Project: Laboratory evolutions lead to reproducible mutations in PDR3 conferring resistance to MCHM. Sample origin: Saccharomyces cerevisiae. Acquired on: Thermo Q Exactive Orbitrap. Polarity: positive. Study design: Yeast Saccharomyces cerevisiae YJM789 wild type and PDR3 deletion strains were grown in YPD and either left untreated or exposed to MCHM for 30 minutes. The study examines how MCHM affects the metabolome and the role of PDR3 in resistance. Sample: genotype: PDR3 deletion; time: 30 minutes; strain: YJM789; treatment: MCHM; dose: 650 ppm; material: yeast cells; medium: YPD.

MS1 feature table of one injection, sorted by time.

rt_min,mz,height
2.55,447.227,3.8e5
2.55,131.084,3.8e5
2.55,103.579,3.6e5
2.55,115.586,3.0e5
2.55,312.167,2.7e5
2.55,72.070,2.5e5
2.55,332.331,2.3e5
2.55,112.076,2.3e5
2.55,128.082,1.9e5
2.56,56.050,1.9e6
2.56,137.091,1.3e6
2.56,250.153,9.1e5
2.56,171.574,8.1e5
2.56,95.072,7.9e5
2.56,314.674,7.5e5
2.56,391.186,6.9e5
2.56,92.586,6.3e5
2.56,138.099,5.5e5
2.56,178.600,4.8e5
2.56,156.587,4.3e5
2.56,247.038,4.2e5
2.56,499.299,3.7e5
2.56,347.137,3.1e5
2.56,230.642,2.9e5
2.56,593.172,2.7e5
2.56,223.640,2.3e5
2.56,569.339,2.0e5
2.56,239.149,1.7e5
2.58,195.603,1.4e6
2.58,361.183,7.4e5
2.58,222.645,6.9e5
2.58,134.094,5.9e5
2.58,390.198,5.5e5
2.58,547.399,4.0e5
2.58,171.113,3.7e5
2.58,130.080,3.3e5
2.58,444.282,1.6e5
2.58,168.016,1.6e5
2.59,331.209,1.2e6
2.59,121.069,1.1e6
2.59,169.595,6.8e5
2.59,338.183,6.5e5
2.59,124.087,5.4e5
2.59,200.632,5.0e5
2.59,241.130,4.0e5
2.59,459.743,2.7e5
2.60,238.609,1.9e6
2.60,447.068,1.8e6
2.60,144.108,1.5e6
2.60,556.321,1.3e6
2.60,124.096,1.1e6
2.60,123.088,7.9e5
2.60,324.059,7.7e5
2.60,224.038,6.7e5
2.60,124.016,6.3e5
2.60,472.707,5.0e5
2.60,117.139,4.9e5
2.60,260.172,3.8e5
2.60,476.210,2.9e5
2.60,724.380,2.8e5
2.60,626.776,2.3e5
2.60,111.522,1.6e5
2.62,195.124,2.3e6
2.62,224.606,1.8e6
2.62,264.661,1.8e6
2.62,528.315,1.1e6
2.62,143.100,1.0e6
2.62,249.145,1.0e6
2.62,310.176,8.0e5
2.62,167.093,5.6e5
2.62,114.055,4.8e5
2.62,176.105,3.6e5
2.62,459.600,2.5e5
2.62,403.231,2.4e5
2.62,189.124,2.0e5
2.62,263.524,2.0e5
2.62,132.589,1.7e5
2.63,308.687,2.0e6
2.63,202.598,1.2e6
2.63,155.592,1.1e6
2.63,411.235,1.0e6
2.63,231.601,1.0e6
2.63,188.176,9.0e5
2.63,253.116,5.7e5
2.63,416.196,5.6e5
2.63,724.409,4.5e5
2.63,472.288,3.1e5
2.63,497.283,2.7e5
2.63,136.076,2.6e5
2.63,375.236,2.3e5
2.63,356.193,1.8e5
2.63,272.161,1.6e5
2.64,128.071,2.4e6
2.64,242.562,8.0e5
2.64,343.185,6.5e5
2.64,188.121,4.5e5
2.64,243.027,3.3e5
2.64,199.624,3.0e5
2.64,397.220,3.0e5
2.64,335.643,2.7e5
